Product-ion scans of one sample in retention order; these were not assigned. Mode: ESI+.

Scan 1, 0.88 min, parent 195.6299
m=78.9851 h=14
m=98.0541 h=11
m=107.0457 h=9
m=115.1014 h=10
m=116.9300 h=25
m=118.9292 h=9
m=120.9540 h=12
m=133.9832 h=11
m=138.9557 h=18
m=140.9116 h=15
m=156.9704 h=69
m=157.9622 h=14
m=162.0864 h=9
m=164.0767 h=12
m=170.0454 h=9
m=170.9704 h=12
m=173.9509 h=11
m=174.9830 h=100
m=175.9993 h=11
m=176.9823 h=17
m=188.9408 h=12
m=192.9840 h=10

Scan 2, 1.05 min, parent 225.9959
m=98.9578 h=15
m=104.9571 h=25
m=107.0818 h=13
m=120.9545 h=36
m=122.9696 h=22
m=128.9529 h=14
m=138.9626 h=38
m=150.9119 h=14
m=152.9507 h=15
m=153.9603 h=17
m=154.9426 h=13
m=156.9748 h=54
m=158.9981 h=14
m=160.9217 h=13
m=166.9555 h=37
m=170.9655 h=28
m=174.9852 h=100
m=175.1369 h=13
m=176.9422 h=20
m=184.9711 h=40
m=200.9468 h=30
m=203.9393 h=16

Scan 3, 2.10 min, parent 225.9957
m=104.9571 h=15
m=106.0638 h=13
m=118.9204 h=12
m=120.9519 h=14
m=135.9486 h=12
m=138.9657 h=30
m=140.9785 h=20
m=145.0238 h=13
m=146.9405 h=14
m=149.0906 h=13
m=156.9736 h=100
m=166.9587 h=28
m=170.9590 h=13
m=170.9772 h=13
m=171.9690 h=14
m=174.9841 h=86
m=176.9843 h=13
m=184.9709 h=51
m=202.9751 h=22
m=203.0884 h=14
m=209.0813 h=13
m=214.9427 h=15

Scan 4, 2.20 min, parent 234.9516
m=105.0773 h=9
m=109.1011 h=10
m=134.9606 h=9
m=136.9214 h=10
m=138.9692 h=9
m=155.9920 h=9
m=168.9243 h=10
m=168.9744 h=15
m=174.9801 h=11
m=175.1300 h=9
m=180.9203 h=12
m=190.9488 h=9
m=193.9494 h=11
m=195.0388 h=11
m=195.9190 h=10
m=196.0203 h=11
m=198.9307 h=17
m=208.9246 h=13
m=212.9364 h=9
m=216.9430 h=20
m=217.9412 h=9
m=234.9523 h=100

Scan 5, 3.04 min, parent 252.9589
m=99.9827 h=9
m=116.9686 h=11
m=140.9116 h=9
m=158.9379 h=9
m=173.9349 h=12
m=175.1509 h=9
m=180.9242 h=10
m=181.9161 h=9
m=186.9538 h=9
m=194.9139 h=10
m=198.9298 h=41
m=199.9283 h=9
m=215.9171 h=10
m=216.9404 h=42
m=216.9723 h=10
m=234.9512 h=100
m=235.9498 h=12
m=236.9464 h=12
m=242.9112 h=11
m=242.9393 h=9
m=250.9784 h=9
m=252.9617 h=16

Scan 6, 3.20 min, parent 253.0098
m=92.0599 h=16
m=99.9835 h=13
m=115.9561 h=11
m=117.1236 h=11
m=152.0590 h=10
m=157.9272 h=11
m=188.8888 h=11
m=193.9495 h=11
m=198.7742 h=13
m=198.9319 h=34
m=199.9222 h=12
m=213.8948 h=13
m=216.9397 h=36
m=229.9251 h=12
m=229.9857 h=10
m=230.9330 h=11
m=232.9355 h=18
m=234.9519 h=100
m=235.9568 h=20
m=236.9509 h=16
m=239.9340 h=13
m=243.9196 h=12

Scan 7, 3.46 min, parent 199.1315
m=76.0205 h=12
m=85.9449 h=15
m=96.9353 h=11
m=108.9620 h=15
m=114.0333 h=13
m=120.9543 h=13
m=122.9501 h=17
m=125.0258 h=14
m=138.9530 h=40
m=139.9529 h=17
m=140.9569 h=17
m=156.9662 h=52
m=157.9580 h=19
m=158.9729 h=19
m=166.0741 h=14
m=169.0230 h=12
m=169.0721 h=12
m=174.9739 h=100
m=176.9795 h=36
m=192.9830 h=12
m=194.9087 h=12
m=194.9882 h=25

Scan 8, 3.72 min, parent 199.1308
m=74.0710 h=13
m=107.0489 h=11
m=111.0471 h=10
m=115.0226 h=10
m=115.9840 h=11
m=116.9301 h=22
m=120.9592 h=12
m=122.0123 h=11
m=122.9490 h=10
m=123.0597 h=13
m=138.9512 h=37
m=140.9594 h=13
m=143.0246 h=10
m=152.9558 h=10
m=156.9644 h=43
m=158.9650 h=38
m=174.9731 h=100
m=175.9707 h=21
m=176.9754 h=20
m=183.0469 h=11
m=188.0810 h=11
m=194.9940 h=14

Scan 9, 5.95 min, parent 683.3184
m=81.0317 h=12
m=250.1496 h=9
m=327.1882 h=9
m=368.8768 h=9
m=371.2249 h=9
m=388.8394 h=9
m=405.2035 h=10
m=410.8413 h=10
m=431.8011 h=9
m=432.8551 h=9
m=437.1871 h=10
m=444.2887 h=9
m=456.8105 h=9
m=472.8084 h=11
m=473.7560 h=8
m=477.7759 h=10
m=479.7899 h=11
m=582.6027 h=10
m=626.7672 h=9
m=644.0247 h=8
m=680.3315 h=8
m=683.3162 h=100

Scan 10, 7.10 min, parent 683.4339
m=301.0170 h=3
m=323.2523 h=3
m=335.8431 h=3
m=345.2380 h=3
m=354.3244 h=3
m=361.2027 h=3
m=367.1767 h=3
m=375.2455 h=3
m=457.8701 h=3
m=463.1857 h=3
m=468.3340 h=3
m=471.3158 h=3
m=513.5543 h=3
m=559.9031 h=3
m=561.8334 h=3
m=572.0860 h=3
m=596.2333 h=3
m=598.3370 h=3
m=647.8509 h=3
m=671.1655 h=3
m=681.8635 h=4
m=683.4326 h=100

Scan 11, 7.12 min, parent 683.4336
m=112.0508 h=2
m=120.9868 h=2
m=171.0606 h=2
m=184.1109 h=2
m=199.0950 h=2
m=218.9250 h=2
m=245.0917 h=2
m=277.9869 h=2
m=278.9589 h=2
m=298.6829 h=3
m=301.1449 h=3
m=323.2453 h=3
m=366.8338 h=2
m=429.4298 h=2
m=531.7048 h=2
m=579.7523 h=3
m=593.4307 h=2
m=597.3195 h=3
m=597.4424 h=2
m=619.4687 h=2
m=639.8755 h=2
m=683.4324 h=100

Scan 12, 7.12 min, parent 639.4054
m=110.0292 h=2
m=127.0389 h=2
m=157.0467 h=2
m=287.0586 h=2
m=287.1566 h=2
m=302.1699 h=2
m=306.1292 h=2
m=328.8666 h=2
m=329.2416 h=2
m=339.2170 h=4
m=357.2353 h=3
m=359.2360 h=2
m=375.1968 h=4
m=419.8421 h=2
m=432.8642 h=2
m=449.3007 h=2
m=460.8354 h=2
m=469.8925 h=2
m=524.9012 h=2
m=553.3881 h=2
m=571.5628 h=2
m=639.4083 h=100

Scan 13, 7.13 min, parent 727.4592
m=215.0799 h=3
m=264.9938 h=3
m=321.1970 h=4
m=329.0757 h=4
m=336.2074 h=3
m=442.2369 h=4
m=443.6762 h=4
m=459.7904 h=3
m=467.6715 h=4
m=470.0174 h=4
m=487.0244 h=4
m=499.8123 h=3
m=521.8268 h=4
m=565.5381 h=4
m=579.2450 h=4
m=600.7024 h=4
m=624.3221 h=4
m=641.3649 h=5
m=666.9590 h=3
m=687.7260 h=4
m=718.5513 h=3
m=727.4623 h=100

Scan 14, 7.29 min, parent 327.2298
m=103.0716 h=8
m=130.9949 h=9
m=137.0403 h=9
m=147.1431 h=12
m=149.0835 h=8
m=163.1436 h=10
m=170.0506 h=8
m=185.0884 h=9
m=187.1145 h=8
m=188.9928 h=10
m=217.8819 h=9
m=229.1031 h=8
m=244.9734 h=8
m=249.0947 h=8
m=252.1189 h=8
m=253.0939 h=8
m=253.7250 h=11
m=254.1590 h=8
m=274.1718 h=11
m=283.3254 h=9
m=301.0581 h=9
m=327.2272 h=100

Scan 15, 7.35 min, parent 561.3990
m=90.9797 h=7
m=111.0282 h=8
m=136.0158 h=8
m=223.9001 h=7
m=241.0562 h=9
m=293.1802 h=12
m=314.1776 h=9
m=321.2337 h=8
m=322.2463 h=11
m=324.3217 h=8
m=339.2191 h=11
m=375.8858 h=8
m=402.1842 h=8
m=422.8103 h=8
m=427.1667 h=8
m=435.8344 h=8
m=440.3531 h=9
m=447.0866 h=9
m=459.8326 h=8
m=489.3167 h=8
m=555.6065 h=8
m=561.3968 h=100

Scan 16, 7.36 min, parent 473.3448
m=101.0551 h=6
m=140.0446 h=7
m=149.9852 h=7
m=174.0399 h=6
m=220.9353 h=6
m=234.8983 h=6
m=237.1093 h=6
m=253.0760 h=6
m=262.9135 h=7
m=298.1365 h=6
m=302.1523 h=6
m=304.8398 h=6
m=314.3325 h=6
m=337.1992 h=8
m=339.2201 h=11
m=355.1326 h=6
m=359.8422 h=7
m=362.8729 h=7
m=384.3659 h=6
m=387.8542 h=6
m=448.8831 h=8
m=473.3452 h=100

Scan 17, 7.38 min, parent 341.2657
m=93.0698 h=15
m=97.1095 h=11
m=111.9749 h=11
m=135.0091 h=12
m=145.1100 h=12
m=148.0874 h=12
m=165.1249 h=11
m=173.0918 h=10
m=173.1284 h=9
m=175.8384 h=9
m=178.1075 h=12
m=200.0683 h=11
m=204.1351 h=14
m=245.8732 h=12
m=282.0881 h=10
m=292.2992 h=10
m=296.2905 h=22
m=309.8863 h=13
m=317.2187 h=9
m=319.8726 h=12
m=339.2156 h=19
m=341.2661 h=100

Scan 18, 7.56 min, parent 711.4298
m=105.0366 h=11
m=158.9632 h=8
m=218.1167 h=8
m=228.0961 h=9
m=273.1686 h=8
m=342.8666 h=8
m=359.9819 h=10
m=362.8655 h=11
m=364.8943 h=8
m=391.2483 h=7
m=409.1592 h=8
m=423.2007 h=8
m=428.8407 h=8
m=436.3326 h=8
m=450.8820 h=10
m=453.7909 h=12
m=494.2720 h=10
m=513.2025 h=9
m=629.4633 h=8
m=641.4300 h=8
m=685.7043 h=8
m=711.4293 h=100

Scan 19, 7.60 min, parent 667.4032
m=132.9819 h=7
m=155.0080 h=7
m=158.9733 h=7
m=162.9989 h=9
m=242.9150 h=7
m=243.0761 h=8
m=298.2605 h=7
m=313.9559 h=7
m=319.0418 h=8
m=319.1126 h=8
m=322.2417 h=8
m=352.9113 h=7
m=416.8597 h=10
m=426.8138 h=7
m=505.4548 h=8
m=506.7965 h=7
m=528.3867 h=8
m=555.1432 h=10
m=565.4247 h=7
m=583.1510 h=7
m=631.2206 h=8
m=667.4050 h=100

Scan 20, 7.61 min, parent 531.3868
m=95.0857 h=9
m=149.0204 h=9
m=164.9208 h=9
m=193.2443 h=9
m=248.9379 h=8
m=278.1925 h=11
m=294.1446 h=9
m=297.2143 h=8
m=330.9790 h=11
m=339.2287 h=9
m=351.2476 h=10
m=354.8596 h=8
m=396.0883 h=8
m=406.2894 h=9
m=410.8098 h=9
m=440.8083 h=10
m=456.8029 h=11
m=515.2404 h=9
m=528.2725 h=9
m=529.2370 h=10
m=529.4062 h=9
m=531.3859 h=100

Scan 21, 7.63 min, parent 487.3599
m=82.9436 h=9
m=221.0982 h=10
m=240.9917 h=10
m=258.8810 h=9
m=263.0203 h=10
m=287.2070 h=9
m=291.2063 h=8
m=301.1481 h=12
m=303.8727 h=7
m=306.7662 h=8
m=312.8791 h=8
m=317.0847 h=11
m=320.8552 h=8
m=326.6606 h=7
m=330.8887 h=9
m=347.1133 h=8
m=382.3270 h=11
m=410.8427 h=7
m=410.8821 h=8
m=420.8225 h=7
m=425.1400 h=11
m=487.3579 h=100

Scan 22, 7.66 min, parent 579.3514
m=169.0102 h=8
m=183.0739 h=7
m=216.0665 h=7
m=226.9478 h=7
m=297.2623 h=8
m=301.1408 h=20
m=305.2430 h=9
m=310.2018 h=6
m=312.2604 h=8
m=313.2219 h=8
m=325.2177 h=12
m=337.1084 h=8
m=365.2099 h=7
m=400.8860 h=7
m=405.1963 h=8
m=407.3199 h=7
m=524.1592 h=7
m=562.0547 h=8
m=566.2713 h=7
m=576.4165 h=8
m=577.2947 h=7
m=579.3483 h=100

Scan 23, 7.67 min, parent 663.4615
m=136.0600 h=10
m=136.1041 h=10
m=149.1054 h=9
m=155.0301 h=9
m=218.9347 h=10
m=260.0529 h=12
m=290.2335 h=9
m=291.2280 h=14
m=328.8559 h=10
m=343.2227 h=10
m=345.2527 h=10
m=348.2103 h=9
m=354.0849 h=13
m=393.8403 h=9
m=402.8388 h=12
m=405.8408 h=13
m=416.8760 h=9
m=422.3449 h=9
m=439.8031 h=11
m=450.8297 h=9
m=601.8822 h=9
m=663.4680 h=100

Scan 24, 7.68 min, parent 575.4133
m=113.0082 h=8
m=205.1222 h=7
m=210.1292 h=7
m=245.9297 h=7
m=262.9139 h=10
m=267.1739 h=10
m=270.9196 h=7
m=299.1642 h=7
m=301.1380 h=19
m=303.1785 h=7
m=307.1595 h=10
m=330.8959 h=10
m=362.1541 h=9
m=362.8470 h=7
m=371.8848 h=7
m=390.3370 h=7
m=396.8206 h=8
m=399.3472 h=8
m=459.1812 h=9
m=565.6992 h=7
m=567.4452 h=9
m=575.4116 h=100

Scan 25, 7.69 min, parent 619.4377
m=287.9443 h=15
m=290.0168 h=14
m=290.9317 h=18
m=291.9346 h=22
m=321.2541 h=19
m=344.2266 h=19
m=351.9562 h=34
m=352.9397 h=20
m=357.2267 h=20
m=393.9770 h=24
m=399.8042 h=16
m=413.9798 h=32
m=415.9788 h=32
m=455.9866 h=18
m=475.9899 h=32
m=477.9903 h=55
m=507.2682 h=15
m=520.0032 h=16
m=540.0035 h=100
m=552.7058 h=14
m=558.0202 h=60
m=619.4397 h=100

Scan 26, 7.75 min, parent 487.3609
m=158.9058 h=7
m=165.0460 h=8
m=210.9514 h=8
m=221.2195 h=7
m=227.9823 h=7
m=239.1590 h=7
m=255.0538 h=7
m=279.0620 h=8
m=285.1780 h=7
m=286.8904 h=7
m=293.1773 h=7
m=293.8278 h=9
m=301.9110 h=7
m=311.9024 h=9
m=327.2297 h=7
m=338.8518 h=7
m=371.0764 h=7
m=436.2061 h=7
m=439.1448 h=7
m=445.7642 h=8
m=485.3196 h=7
m=487.3615 h=100

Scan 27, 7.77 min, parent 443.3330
m=149.0252 h=9
m=186.1530 h=10
m=200.9271 h=9
m=223.9062 h=11
m=248.9378 h=11
m=249.9488 h=11
m=267.0981 h=10
m=267.1956 h=10
m=278.1990 h=10
m=287.0282 h=11
m=287.1057 h=10
m=311.1863 h=19
m=324.0284 h=8
m=325.0634 h=9
m=327.2318 h=10
m=330.8921 h=9
m=336.9546 h=9
m=338.1786 h=9
m=359.2394 h=9
m=396.8204 h=9
m=410.1009 h=9
m=443.3330 h=100

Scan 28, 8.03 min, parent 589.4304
m=239.0943 h=5
m=249.0916 h=6
m=259.1272 h=5
m=260.0657 h=6
m=260.9384 h=5
m=305.2464 h=5
m=322.8708 h=7
m=337.8717 h=5
m=340.8820 h=5
m=344.8944 h=5
m=351.2625 h=5
m=364.1735 h=5
m=369.2671 h=5
m=385.0254 h=5
m=385.2205 h=6
m=407.1394 h=5
m=433.1662 h=7
m=438.0629 h=5
m=453.2604 h=5
m=546.2982 h=5
m=565.2594 h=5
m=589.4283 h=100

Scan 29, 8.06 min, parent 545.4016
m=107.0819 h=7
m=120.9256 h=6
m=136.0834 h=8
m=143.0057 h=7
m=218.9326 h=8
m=240.1930 h=6
m=305.9032 h=6
m=309.8657 h=8
m=315.3735 h=6
m=333.1816 h=7
m=343.2240 h=9
m=352.9038 h=6
m=353.8530 h=6
m=357.1402 h=6
m=360.8503 h=6
m=395.6690 h=7
m=409.2198 h=6
m=447.3141 h=8
m=489.0622 h=6
m=499.1593 h=7
m=543.2358 h=7
m=545.4028 h=100

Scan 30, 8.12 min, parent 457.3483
m=80.9495 h=12
m=81.0963 h=9
m=131.0017 h=12
m=131.0882 h=13
m=144.9616 h=10
m=189.0446 h=11
m=200.1980 h=10
m=219.0955 h=12
m=222.1101 h=10
m=227.1992 h=10
m=256.2479 h=10
m=290.9042 h=14
m=320.2782 h=11
m=329.1982 h=11
m=338.1967 h=11
m=342.2596 h=13
m=343.0912 h=12
m=383.0422 h=10
m=387.2674 h=9
m=455.2377 h=18
m=455.3379 h=10
m=457.3499 h=100

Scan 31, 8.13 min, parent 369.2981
m=107.0818 h=9
m=135.1155 h=9
m=150.9559 h=10
m=176.9871 h=9
m=181.1021 h=10
m=203.1312 h=12
m=233.0683 h=10
m=234.9167 h=12
m=236.1890 h=10
m=285.1889 h=12
m=309.8971 h=9
m=310.2261 h=11
m=324.3164 h=13
m=324.3756 h=11
m=325.1999 h=9
m=327.1851 h=10
m=327.2284 h=20
m=328.2483 h=12
m=345.2467 h=10
m=351.2288 h=9
m=354.0772 h=9
m=369.2975 h=100

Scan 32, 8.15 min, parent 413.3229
m=133.0690 h=9
m=139.9953 h=9
m=145.1029 h=9
m=149.0179 h=10
m=200.9355 h=9
m=203.1084 h=10
m=217.1079 h=10
m=218.9425 h=12
m=222.9049 h=9
m=223.9092 h=9
m=241.9120 h=9
m=243.1318 h=12
m=245.1010 h=9
m=278.9024 h=11
m=301.1359 h=14
m=302.1767 h=9
m=305.9726 h=10
m=309.1801 h=10
m=322.8771 h=11
m=342.8483 h=13
m=345.2266 h=9
m=413.3224 h=100

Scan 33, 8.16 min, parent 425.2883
m=109.0638 h=14
m=109.1074 h=15
m=137.1288 h=10
m=160.1286 h=15
m=168.0398 h=9
m=189.9616 h=11
m=202.1662 h=10
m=237.0577 h=10
m=279.9061 h=10
m=288.2017 h=9
m=296.2624 h=9
m=307.1284 h=9
m=313.2062 h=9
m=324.3375 h=9
m=338.8701 h=11
m=342.8522 h=8
m=360.8710 h=9
m=370.1999 h=9
m=373.0472 h=10
m=387.3734 h=9
m=405.2924 h=8
m=425.2885 h=100

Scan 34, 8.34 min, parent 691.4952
m=236.9537 h=6
m=260.9515 h=5
m=281.0649 h=6
m=310.8711 h=6
m=322.8785 h=6
m=340.3026 h=6
m=343.2243 h=10
m=343.3201 h=6
m=343.8359 h=7
m=343.8802 h=7
m=369.1872 h=6
m=371.1876 h=5
m=373.2241 h=6
m=377.0475 h=7
m=420.8227 h=8
m=443.9153 h=6
m=445.8063 h=8
m=461.7879 h=6
m=555.1390 h=6
m=558.7462 h=6
m=578.7911 h=6
m=691.4969 h=100

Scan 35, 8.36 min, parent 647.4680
m=184.8836 h=7
m=186.9165 h=7
m=260.1336 h=7
m=301.2123 h=28
m=302.2138 h=6
m=321.0908 h=6
m=321.2598 h=7
m=347.2583 h=7
m=349.1725 h=6
m=351.2456 h=8
m=356.1125 h=8
m=369.1953 h=6
m=373.2291 h=7
m=375.2628 h=6
m=381.1120 h=7
m=393.1865 h=10
m=497.3011 h=6
m=519.2609 h=7
m=583.3923 h=7
m=616.0460 h=8
m=645.4380 h=6
m=647.4741 h=100

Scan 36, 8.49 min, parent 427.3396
m=87.0341 h=8
m=93.0720 h=7
m=107.0482 h=7
m=133.0511 h=7
m=158.9693 h=9
m=160.9954 h=7
m=201.1222 h=6
m=233.0868 h=7
m=245.1578 h=8
m=277.2159 h=7
m=288.0539 h=7
m=297.0712 h=7
m=313.1857 h=7
m=343.0445 h=8
m=345.2428 h=7
m=355.2314 h=8
m=361.2702 h=7
m=397.1939 h=8
m=404.2335 h=8
m=424.4836 h=6
m=425.4939 h=8
m=427.3413 h=100

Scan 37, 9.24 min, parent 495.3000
m=158.9655 h=10
m=163.0067 h=5
m=163.9115 h=6
m=175.0830 h=6
m=180.9526 h=7
m=184.8977 h=7
m=186.8890 h=6
m=202.8990 h=5
m=235.1090 h=6
m=237.9892 h=6
m=241.0597 h=6
m=249.1859 h=6
m=267.0564 h=8
m=301.2068 h=5
m=312.8230 h=5
m=314.1746 h=5
m=362.9305 h=6
m=372.8670 h=6
m=373.4008 h=5
m=411.2011 h=5
m=447.3228 h=6
m=495.2991 h=100

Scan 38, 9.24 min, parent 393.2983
m=111.0053 h=13
m=134.0237 h=12
m=134.0916 h=10
m=149.0232 h=100
m=150.0261 h=22
m=179.0406 h=10
m=186.8890 h=10
m=191.1115 h=9
m=196.0594 h=11
m=197.0407 h=10
m=204.9999 h=9
m=206.1210 h=15
m=222.0687 h=9
m=225.1994 h=9
m=237.1864 h=13
m=248.1702 h=10
m=269.1524 h=9
m=303.0520 h=9
m=349.1675 h=9
m=349.2574 h=9
m=391.2813 h=23
m=393.2955 h=30

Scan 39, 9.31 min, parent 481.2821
m=123.1152 h=11
m=133.0875 h=9
m=138.9038 h=10
m=158.0474 h=9
m=162.9965 h=12
m=166.0948 h=11
m=175.1435 h=9
m=181.0914 h=9
m=184.8815 h=12
m=199.1279 h=10
m=205.0824 h=12
m=217.0877 h=11
m=222.9086 h=10
m=227.9523 h=9
m=311.1098 h=9
m=343.1506 h=10
m=344.2304 h=12
m=388.3719 h=9
m=413.2623 h=14
m=455.1859 h=9
m=456.8245 h=11
m=481.2848 h=100

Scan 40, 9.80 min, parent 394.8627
m=93.0699 h=57
m=95.0868 h=65
m=107.9684 h=100
m=109.1012 h=58
m=114.1417 h=51
m=132.0392 h=61
m=135.0440 h=60
m=135.0971 h=51
m=149.0544 h=96
m=157.0617 h=54
m=158.9609 h=100
m=162.9964 h=63
m=177.0428 h=72
m=193.1284 h=60
m=197.0908 h=73
m=215.1004 h=57
m=267.0723 h=59
m=282.2280 h=53
m=323.2586 h=92
m=324.2663 h=56
m=324.7053 h=58
m=393.2252 h=55

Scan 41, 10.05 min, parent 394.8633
m=82.0010 h=39
m=134.0946 h=100
m=149.0202 h=38
m=149.0542 h=37
m=152.9849 h=35
m=158.9684 h=41
m=176.9738 h=38
m=177.1007 h=36
m=179.1038 h=35
m=188.0876 h=39
m=191.1111 h=35
m=203.1167 h=41
m=221.0683 h=41
m=226.9540 h=36
m=281.1223 h=40
m=290.1022 h=44
m=296.1559 h=40
m=301.2718 h=37
m=317.1054 h=40
m=323.2614 h=38
m=379.3147 h=53
m=393.2069 h=51

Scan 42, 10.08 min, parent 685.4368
m=169.1030 h=9
m=178.9921 h=11
m=203.0686 h=9
m=221.0034 h=10
m=232.0855 h=10
m=263.1490 h=11
m=293.1122 h=11
m=297.0735 h=11
m=326.1286 h=8
m=351.2585 h=11
m=409.2355 h=9
m=419.2616 h=9
m=424.7624 h=10
m=447.3053 h=9
m=466.2879 h=10
m=488.3102 h=9
m=515.0775 h=12
m=549.6435 h=9
m=555.4894 h=11
m=584.7117 h=9
m=683.4333 h=19
m=685.4337 h=100

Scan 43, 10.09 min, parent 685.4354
m=85.8786 h=12
m=117.0937 h=29
m=184.0598 h=12
m=188.9247 h=10
m=190.8966 h=12
m=191.9145 h=10
m=193.9803 h=10
m=217.1023 h=10
m=221.0067 h=14
m=226.9509 h=12
m=254.1149 h=14
m=369.2750 h=10
m=373.2318 h=11
m=429.2857 h=11
m=466.7266 h=12
m=491.1618 h=11
m=506.6850 h=12
m=525.3481 h=10
m=605.4139 h=10
m=683.3700 h=10
m=683.4263 h=59
m=685.4402 h=100

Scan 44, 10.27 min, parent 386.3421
m=107.9621 h=6
m=114.0843 h=5
m=135.0809 h=6
m=153.0908 h=5
m=175.0303 h=5
m=183.1142 h=5
m=197.1270 h=6
m=210.1637 h=6
m=221.0046 h=5
m=221.1011 h=5
m=221.2401 h=5
m=235.8501 h=5
m=255.1076 h=5
m=304.2885 h=5
m=329.0613 h=6
m=343.1982 h=5
m=346.2137 h=5
m=357.0950 h=6
m=383.4373 h=5
m=384.2573 h=6
m=384.3512 h=5
m=386.3411 h=100

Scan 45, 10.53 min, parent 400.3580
m=89.0598 h=7
m=143.1651 h=8
m=149.0643 h=9
m=160.0381 h=8
m=172.1334 h=7
m=214.0988 h=7
m=215.0638 h=8
m=219.0253 h=7
m=224.1506 h=9
m=253.0261 h=7
m=256.8381 h=7
m=265.1819 h=7
m=284.2598 h=8
m=297.1701 h=6
m=309.1859 h=7
m=331.1916 h=6
m=356.6786 h=8
m=370.3035 h=7
m=371.1839 h=6
m=380.1382 h=7
m=382.3113 h=9
m=400.3573 h=100

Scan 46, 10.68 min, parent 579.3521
m=142.8416 h=13
m=160.9873 h=11
m=174.0951 h=10
m=191.0260 h=11
m=200.9747 h=10
m=216.9351 h=9
m=217.0464 h=11
m=218.9248 h=12
m=218.9837 h=9
m=249.2295 h=9
m=283.0911 h=10
m=287.1629 h=9
m=307.1037 h=10
m=327.2243 h=10
m=343.2178 h=10
m=369.1140 h=8
m=373.2319 h=12
m=415.1686 h=10
m=443.1541 h=11
m=530.6553 h=10
m=575.3948 h=9
m=579.3486 h=100

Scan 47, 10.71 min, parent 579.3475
m=144.9925 h=8
m=155.0670 h=8
m=199.0571 h=8
m=218.9892 h=12
m=220.9991 h=8
m=236.0145 h=8
m=255.0612 h=12
m=277.1980 h=9
m=282.8499 h=8
m=298.8987 h=8
m=309.0312 h=9
m=327.2270 h=13
m=328.2173 h=8
m=328.2569 h=9
m=331.2676 h=9
m=373.2395 h=8
m=404.7723 h=7
m=427.0466 h=7
m=453.2143 h=9
m=532.2722 h=8
m=533.3414 h=8
m=579.3474 h=100

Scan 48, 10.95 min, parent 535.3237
m=90.9759 h=11
m=111.0869 h=10
m=158.9678 h=13
m=162.9960 h=15
m=183.0576 h=10
m=184.9799 h=11
m=185.0453 h=12
m=186.8969 h=10
m=200.0797 h=11
m=203.0743 h=10
m=221.0005 h=12
m=235.0172 h=12
m=240.0542 h=11
m=251.1319 h=14
m=271.1120 h=11
m=278.1624 h=11
m=370.2492 h=13
m=399.3031 h=10
m=413.1054 h=12
m=423.1498 h=11
m=459.2319 h=10
m=535.3217 h=100

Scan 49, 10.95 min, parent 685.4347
m=173.1207 h=14
m=179.9989 h=12
m=236.0912 h=10
m=274.9326 h=11
m=278.2619 h=10
m=279.0285 h=10
m=285.8136 h=12
m=288.1575 h=11
m=336.9439 h=10
m=365.0121 h=11
m=373.2274 h=12
m=416.9809 h=10
m=467.3213 h=11
m=467.8002 h=14
m=487.0943 h=10
m=548.2650 h=10
m=557.9615 h=11
m=627.3504 h=13
m=628.5011 h=11
m=629.2339 h=10
m=661.4510 h=11
m=685.4346 h=100

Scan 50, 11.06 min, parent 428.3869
m=90.9799 h=6
m=145.0237 h=5
m=153.0168 h=6
m=158.9630 h=10
m=158.9831 h=9
m=184.0432 h=5
m=191.0285 h=5
m=207.1654 h=5
m=213.0900 h=5
m=227.0282 h=5
m=235.0749 h=6
m=239.0509 h=5
m=251.9671 h=6
m=255.1389 h=5
m=265.0257 h=5
m=291.0022 h=7
m=294.9386 h=4
m=315.1888 h=5
m=327.2637 h=4
m=379.2306 h=5
m=386.9893 h=5
m=428.3868 h=100

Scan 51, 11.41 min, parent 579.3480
m=158.9656 h=14
m=162.9961 h=8
m=175.0037 h=9
m=178.9946 h=10
m=191.0395 h=9
m=206.9938 h=11
m=211.0866 h=10
m=231.0930 h=9
m=255.0564 h=9
m=257.0445 h=8
m=257.0732 h=10
m=272.1377 h=9
m=286.9167 h=9
m=316.0688 h=10
m=327.2272 h=20
m=343.2161 h=12
m=344.0674 h=8
m=346.2390 h=10
m=373.2358 h=12
m=467.3484 h=10
m=493.5249 h=9
m=579.3466 h=100

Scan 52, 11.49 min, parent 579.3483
m=177.8575 h=14
m=190.9015 h=13
m=225.0399 h=12
m=241.0397 h=13
m=244.9380 h=11
m=245.0376 h=11
m=263.0414 h=11
m=327.2254 h=44
m=328.2199 h=13
m=331.2196 h=13
m=337.0227 h=10
m=341.1923 h=10
m=343.2266 h=11
m=371.2236 h=12
m=373.2311 h=11
m=415.1708 h=11
m=437.1907 h=12
m=441.3447 h=13
m=473.3182 h=13
m=561.0154 h=13
m=577.3680 h=14
m=579.3466 h=100

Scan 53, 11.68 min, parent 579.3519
m=164.0029 h=10
m=205.0139 h=11
m=221.0035 h=15
m=226.9956 h=13
m=243.9353 h=13
m=281.0179 h=11
m=281.0646 h=10
m=286.9811 h=12
m=317.0066 h=13
m=325.2189 h=10
m=327.2271 h=26
m=329.2127 h=13
m=339.4154 h=12
m=345.2451 h=10
m=347.1464 h=11
m=373.2289 h=16
m=374.2306 h=12
m=391.0795 h=10
m=447.2845 h=11
m=454.2274 h=14
m=577.4178 h=11
m=579.3503 h=100

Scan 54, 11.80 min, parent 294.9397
m=74.9327 h=8
m=83.0869 h=13
m=90.9733 h=10
m=99.9475 h=8
m=100.9557 h=8
m=115.9639 h=100
m=116.9711 h=9
m=117.9600 h=51
m=118.9643 h=11
m=119.9562 h=35
m=121.0987 h=9
m=126.9673 h=9
m=133.9762 h=16
m=145.0771 h=10
m=158.9614 h=22
m=172.0871 h=9
m=176.9719 h=14
m=213.9364 h=8
m=226.9904 h=9
m=229.9577 h=9
m=231.9532 h=19
m=270.9825 h=10

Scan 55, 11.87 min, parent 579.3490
m=90.9763 h=11
m=111.0429 h=14
m=160.0813 h=12
m=162.9970 h=14
m=175.0020 h=11
m=190.9637 h=10
m=193.0489 h=13
m=235.0214 h=11
m=247.0264 h=12
m=255.0595 h=12
m=287.1608 h=14
m=294.9510 h=12
m=315.2268 h=12
m=327.2380 h=21
m=328.2297 h=14
m=341.6619 h=12
m=345.1395 h=12
m=370.0827 h=11
m=373.2252 h=22
m=577.2778 h=16
m=577.3436 h=12
m=579.3496 h=100

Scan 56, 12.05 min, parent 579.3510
m=132.9254 h=9
m=140.9670 h=9
m=160.0892 h=9
m=174.9367 h=8
m=177.0094 h=9
m=184.8870 h=8
m=199.0560 h=10
m=217.0127 h=11
m=255.0651 h=11
m=327.2256 h=32
m=345.2363 h=9
m=373.2364 h=14
m=374.2348 h=9
m=375.1758 h=11
m=443.1443 h=19
m=444.1396 h=9
m=454.9169 h=9
m=467.0985 h=11
m=497.1613 h=11
m=538.0667 h=9
m=577.4165 h=11
m=579.3554 h=100

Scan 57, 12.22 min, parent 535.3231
m=162.9953 h=19
m=175.0015 h=7
m=178.8993 h=8
m=205.0511 h=8
m=217.0789 h=9
m=221.0658 h=7
m=230.0552 h=10
m=233.0499 h=7
m=285.1053 h=9
m=287.1094 h=7
m=305.1529 h=8
m=327.3042 h=7
m=343.2206 h=13
m=349.1980 h=8
m=361.1112 h=9
m=379.2703 h=8
m=383.4358 h=10
m=491.2456 h=8
m=491.3558 h=9
m=496.8263 h=8
m=532.3978 h=10
m=535.3235 h=100

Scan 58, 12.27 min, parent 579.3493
m=158.9656 h=12
m=162.9971 h=7
m=177.0673 h=7
m=247.0793 h=9
m=253.0142 h=9
m=255.0687 h=7
m=291.0955 h=8
m=303.0012 h=8
m=315.1790 h=11
m=326.7121 h=8
m=327.2292 h=17
m=343.2162 h=11
m=345.2364 h=8
m=373.0986 h=7
m=373.2294 h=18
m=383.2075 h=7
m=385.1596 h=7
m=397.3094 h=7
m=405.2299 h=8
m=443.1925 h=10
m=453.2554 h=7
m=579.3519 h=100

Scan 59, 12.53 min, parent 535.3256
m=90.9800 h=12
m=106.9506 h=11
m=149.0596 h=14
m=163.0007 h=13
m=183.0637 h=11
m=191.0706 h=13
m=205.0430 h=11
m=210.9923 h=15
m=217.0852 h=12
m=226.0778 h=14
m=227.0622 h=12
m=241.1651 h=15
m=263.0178 h=14
m=270.0833 h=14
m=281.9260 h=13
m=301.2134 h=26
m=357.0379 h=12
m=367.2005 h=14
m=455.2038 h=14
m=457.4715 h=12
m=468.9205 h=15
m=535.3245 h=100

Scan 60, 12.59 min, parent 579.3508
m=132.9935 h=9
m=158.9560 h=8
m=200.0604 h=9
m=207.0201 h=10
m=233.0739 h=8
m=287.0859 h=9
m=291.8616 h=8
m=311.1481 h=8
m=326.9519 h=9
m=327.2302 h=12
m=328.2292 h=10
m=342.2047 h=9
m=373.2413 h=9
m=375.9945 h=9
m=443.1581 h=12
m=444.3344 h=8
m=451.1953 h=9
m=477.4254 h=9
m=481.8051 h=8
m=507.2581 h=9
m=542.8240 h=8
m=579.3498 h=100

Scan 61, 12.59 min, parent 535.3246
m=90.9736 h=10
m=162.9959 h=20
m=185.0754 h=9
m=198.9961 h=11
m=219.0252 h=10
m=230.9818 h=9
m=232.9741 h=9
m=233.0439 h=11
m=245.0920 h=9
m=261.0832 h=10
m=268.9438 h=10
m=282.2827 h=11
m=287.1196 h=10
m=293.9234 h=9
m=301.2138 h=14
m=316.1864 h=10
m=373.2319 h=10
m=385.0063 h=14
m=393.1979 h=9
m=402.1492 h=10
m=487.0864 h=11
m=535.3250 h=100

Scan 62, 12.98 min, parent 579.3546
m=122.8531 h=11
m=200.9561 h=10
m=206.8948 h=9
m=217.0386 h=8
m=255.0598 h=11
m=259.0898 h=10
m=259.1346 h=8
m=307.1295 h=8
m=324.9895 h=9
m=325.1185 h=8
m=327.2274 h=41
m=328.2320 h=13
m=345.1985 h=8
m=373.2306 h=16
m=393.2187 h=8
m=411.2830 h=11
m=441.1774 h=9
m=443.1212 h=9
m=443.1547 h=10
m=447.2634 h=9
m=569.9361 h=8
m=579.3524 h=100

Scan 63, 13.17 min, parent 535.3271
m=86.0963 h=12
m=125.0929 h=11
m=155.0332 h=10
m=158.0702 h=10
m=163.0003 h=19
m=185.8879 h=12
m=203.0098 h=14
m=233.0716 h=11
m=239.0519 h=10
m=244.1161 h=10
m=246.9977 h=11
m=283.0887 h=12
m=301.2131 h=13
m=312.0118 h=10
m=366.1346 h=13
m=399.2687 h=22
m=418.2379 h=10
m=421.0152 h=12
m=466.1779 h=11
m=467.3504 h=9
m=489.3228 h=10
m=535.3256 h=100

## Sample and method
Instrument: maXis
Run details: method: C18 reverse phase, positive ESI LC-MS/MS; run type: blank
